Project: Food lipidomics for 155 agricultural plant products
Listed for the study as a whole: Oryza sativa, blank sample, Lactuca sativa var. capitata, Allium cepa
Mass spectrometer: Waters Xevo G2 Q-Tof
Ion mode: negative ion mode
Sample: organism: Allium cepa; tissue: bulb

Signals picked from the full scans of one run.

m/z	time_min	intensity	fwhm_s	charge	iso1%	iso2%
137.0397	8.00	3.3e2	3	-	-	-
201.9605	8.01	2.1e2	3	-	-	-
127.0522	8.02	3.1e2	3	-	-	-
697.4802	8.02	2.1e2	2	-	-	-
692.4368	8.02	4.4e2	2	-	-	-
1092.8917	8.02	1.9e2	3	-	-	-
322.7164	8.02	3.5e2	9	-	-	-
148.0508	8.02	2.9e2	3	-	-	-
672.4688	8.03	5.9e2	1	-	-	-
322.7120	8.03	3.8e2	3	-	-	-
695.4751	8.03	3.4e2	3	-	-	-
767.4226	8.03	2.1e2	2	-	-	-
697.4700	8.03	6.6e2	1	-	-	-
197.8091	8.03	6.2e2	17	-	-	-
146.9673	8.03	2.0e2	2	-	-	-
199.8058	8.04	3.4e2	6	-	-	-
231.9300	8.04	2.7e2	2	-	-	-
789.4135	8.04	2.5e2	2	-	-	-
101.9368	8.04	2.1e2	4	-	-	-
485.2922	8.04	2.0e2	4	-	-	-
324.7105	8.05	3.8e2	2	-	-	-
732.4508	8.05	2.1e2	3	-	-	-
123.0554	8.05	3.3e2	1	-	-	-
696.4696	8.05	3.3e2	1	-	-	-
692.4339	8.06	4.9e2	3	-	-	-
694.4431	8.06	3.4e2	2	-	-	-
146.8756	8.06	2.0e2	2	-	-	-
318.7211	8.06	2.1e2	2	-	-	-
142.8782	8.07	2.3e2	2	-	-	-
937.5217	8.07	2.1e2	2	-	-	-
196.8843	8.07	1.9e2	2	-	-	-
221.8385	8.07	5.3e2	1	-	-	-
693.4416	8.07	6.6e2	2	-	-	-
197.8078	8.08	5.5e2	6	-	-	-
142.8844	8.08	4.7e2	1	-	-	-
201.9583	8.08	2.4e2	3	-	-	-
139.0062	8.09	2.4e2	2	-	-	-
255.8210	8.09	2.1e2	1	-	-	-
199.8073	8.09	1.8e2	1	-	-	-
692.4371	8.10	3.8e2	7	-	-	-
221.8441	8.10	2.5e2	6	-	-	-
1094.9051	8.10	3.0e2	2	-	-	-
699.5019	8.10	2.3e2	3	-	-	-
125.0350	8.11	5.7e2	2	-	-	-
122.0370	8.11	4.0e2	1	-	-	-
219.8447	8.12	4.1e2	2	-	-	-
144.8824	8.12	3.8e2	7	-	-	-
160.8396	8.12	2.2e2	2	-	-	-
120.0547	8.12	1.8e2	2	-	-	-
737.4576	8.12	1.8e2	3	-	-	-
123.0543	8.12	2.6e2	1	-	-	-
1122.9166	8.13	5.1e2	2	-	-	-
199.8038	8.14	4.1e2	1	-	-	-
322.7155	8.15	5.2e2	8	-	-	-
146.9698	8.15	2.4e2	3	-	-	-
134.0356	8.15	3.2e2	3	-	-	-
106.0419	8.16	3.6e2	2	-	-	-
187.9390	8.16	2.7e2	2	-	-	-
115.9235	8.16	2.0e2	1	-	-	-
673.4841	8.16	2.8e2	3	1	48	-
485.2740	8.16	1.8e2	3	-	-	-
697.4874	8.17	4.3e2	4	-	-	-
769.4438	8.17	2.2e2	2	-	-	-
694.4579	8.17	2.1e2	2	-	-	-
136.0538	8.17	1.9e2	3	-	-	-
672.4698	8.17	5.3e2	1	-	-	-
142.8857	8.17	2.7e2	1	-	-	-
789.3977	8.18	2.2e2	5	-	-	-
144.8823	8.19	5.0e2	4	-	-	-
197.8099	8.19	4.3e2	4	-	-	-
199.8046	8.19	3.9e2	2	-	-	-
136.0482	8.19	2.2e2	4	-	-	-
754.4345	8.19	1.9e2	6	-	-	-
698.4784	8.19	2.5e2	2	-	-	-
673.4665	8.19	2.4e2	4	-	-	-
187.9422	8.20	3.0e2	2	-	-	-
139.0041	8.20	2.7e2	2	-	-	-
320.7217	8.20	3.8e2	2	-	-	-
221.8419	8.21	3.6e2	1	-	-	-
694.4414	8.21	3.6e2	2	-	-	-
754.4460	8.21	1.8e2	2	-	-	-
767.4218	8.22	3.1e2	2	-	-	-
697.4827	8.22	5.2e2	2	-	-	-
672.4687	8.22	4.9e2	3	-	-	-
811.3722	8.23	2.0e2	2	-	-	-
159.9761	8.23	6.2e2	2	-	-	-
485.2728	8.25	1.8e2	3	-	-	-
157.9300	8.25	2.0e2	2	-	-	-
767.4024	8.25	1.8e2	2	-	-	-
590.5886	8.25	2.5e2	3	-	-	-
199.8059	8.26	3.6e2	2	-	-	-
136.0520	8.26	2.3e2	4	-	-	-
791.4072	8.26	2.2e2	4	-	-	-
101.9340	8.26	2.3e2	2	-	-	-
673.4761	8.27	2.4e2	2	-	-	-
1121.9293	8.27	5.2e2	2	1	14	-
127.0531	8.27	2.2e2	3	-	-	-
142.8804	8.28	3.3e2	1	-	-	-
136.0522	8.28	2.8e2	1	-	-	-
698.4920	8.28	2.6e2	3	-	-	-
221.8385	8.28	2.4e2	2	-	-	-
106.0425	8.29	2.7e2	3	-	-	-
1120.8939	8.30	2.6e2	1	-	-	-
142.8834	8.30	2.9e2	6	-	-	-
139.0519	8.30	2.5e2	3	-	-	-
107.0301	8.30	2.3e2	1	-	-	-
219.8522	8.31	4.2e2	2	-	-	-
137.0267	8.31	2.9e2	2	-	-	-
102.9359	8.32	1.9e2	4	-	-	-
320.7166	8.33	4.1e2	3	-	-	-
673.4827	8.33	3.4e2	4	-	-	-
767.4038	8.33	2.7e2	5	1	67	-
134.0379	8.33	2.7e2	3	-	-	-
485.2789	8.33	2.2e2	2	-	-	-
199.8075	8.34	4.0e2	4	-	-	-
137.0065	8.34	3.4e2	3	-	-	-
732.4380	8.34	2.8e2	3	-	-	-
162.8402	8.34	2.4e2	2	-	-	-
136.0512	8.34	2.0e2	3	-	-	-
428.6281	8.35	2.0e2	3	-	-	-
695.4663	8.35	6.0e2	10	-	-	-
694.4544	8.35	4.2e2	3	-	-	-
106.0383	8.35	4.9e2	3	-	-	-
733.4503	8.35	2.0e2	2	-	-	-
221.8388	8.36	4.7e2	2	-	-	-
219.8437	8.36	4.5e2	3	-	-	-
694.4430	8.36	2.8e2	2	-	-	-
696.4715	8.37	3.1e2	3	-	-	-
182.8397	8.37	1.9e2	2	-	-	-
221.8446	8.38	2.7e2	3	-	-	-
177.9037	8.38	2.1e2	1	-	-	-
100.9317	8.39	6.5e2	2	-	-	-
106.0424	8.39	4.2e2	1	-	-	-
754.4143	8.39	4.8e2	2	-	-	-
148.0501	8.39	2.3e2	1	-	-	-
322.7131	8.40	5.3e2	5	-	-	-
697.4796	8.41	3.8e2	2	-	-	-
123.0513	8.41	2.5e2	2	-	-	-
324.7066	8.41	3.8e2	1	-	-	-
144.8808	8.42	3.4e2	3	-	-	-
101.9341	8.42	3.0e2	2	-	-	-
694.4568	8.43	2.6e2	2	-	-	-
148.0513	8.43	2.3e2	2	-	-	-
195.8134	8.43	3.6e2	2	-	-	-
146.9648	8.43	2.6e2	3	-	-	-
107.0247	8.43	2.5e2	2	-	-	-
124.0532	8.43	2.0e2	3	-	-	-
318.7165	8.44	2.9e2	1	-	-	-
698.4824	8.44	2.4e2	3	-	-	-
219.8475	8.44	4.9e2	2	-	-	-
697.4774	8.44	2.6e2	1	-	-	-
729.4066	8.44	2.4e2	3	-	-	-
696.4648	8.44	2.2e2	3	-	-	-
134.0355	8.44	2.0e2	2	-	-	-
142.8792	8.45	2.9e2	4	-	-	-
130.0422	8.45	1.9e2	2	-	-	-
320.7217	8.45	4.5e2	2	-	-	-
148.0488	8.46	3.9e2	1	-	-	-
106.0388	8.46	2.6e2	2	-	-	-
767.4026	8.46	2.3e2	1	-	-	-
120.0576	8.46	1.8e2	2	-	-	-
769.4364	8.46	2.5e2	2	-	-	-
672.4674	8.48	4.4e2	4	-	-	-
322.7157	8.48	4.3e2	4	-	-	-
695.4644	8.49	4.4e2	3	-	-	-
197.8092	8.49	4.8e2	6	-	-	-
144.8797	8.49	3.5e2	3	-	-	-
123.0570	8.49	2.8e2	2	-	-	-
732.4538	8.49	2.6e2	1	-	-	-
485.2816	8.49	2.4e2	1	-	-	-
696.4709	8.50	2.0e2	1	-	-	-
187.9403	8.50	2.0e2	4	-	-	-
195.8136	8.51	5.2e2	2	-	-	-
219.8472	8.51	4.1e2	2	-	-	-
144.8827	8.51	3.6e2	3	-	-	-
694.4407	8.51	5.2e2	2	-	-	-
137.0336	8.51	2.8e2	2	-	-	-
130.0421	8.51	2.1e2	3	-	-	-
755.4308	8.52	2.3e2	1	-	-	-
146.9625	8.52	2.1e2	2	-	-	-
199.8003	8.52	2.1e2	2	-	-	-
673.4777	8.52	2.0e2	3	-	-	-
195.8108	8.53	5.1e2	2	-	-	-
124.0520	8.53	4.6e2	2	-	-	-
106.0410	8.53	3.4e2	4	-	-	-
221.8426	8.53	2.1e2	2	-	-	-
322.7115	8.53	5.2e2	3	-	-	-
320.7165	8.53	3.4e2	2	-	-	-
754.4255	8.53	2.9e2	3	-	-	-
136.0510	8.53	2.2e2	5	-	-	-
123.0577	8.55	2.7e2	2	-	-	-
146.9672	8.55	2.5e2	2	-	-	-
187.9367	8.55	2.8e2	1	-	-	-
102.9315	8.56	1.8e2	2	-	-	-
320.7164	8.56	6.6e2	2	-	-	-
789.4038	8.56	2.1e2	2	-	-	-
146.8772	8.57	2.3e2	2	-	-	-
195.8141	8.58	5.0e2	1	-	-	-
148.0560	8.58	3.4e2	2	-	-	-
123.0539	8.58	1.8e2	3	-	-	-
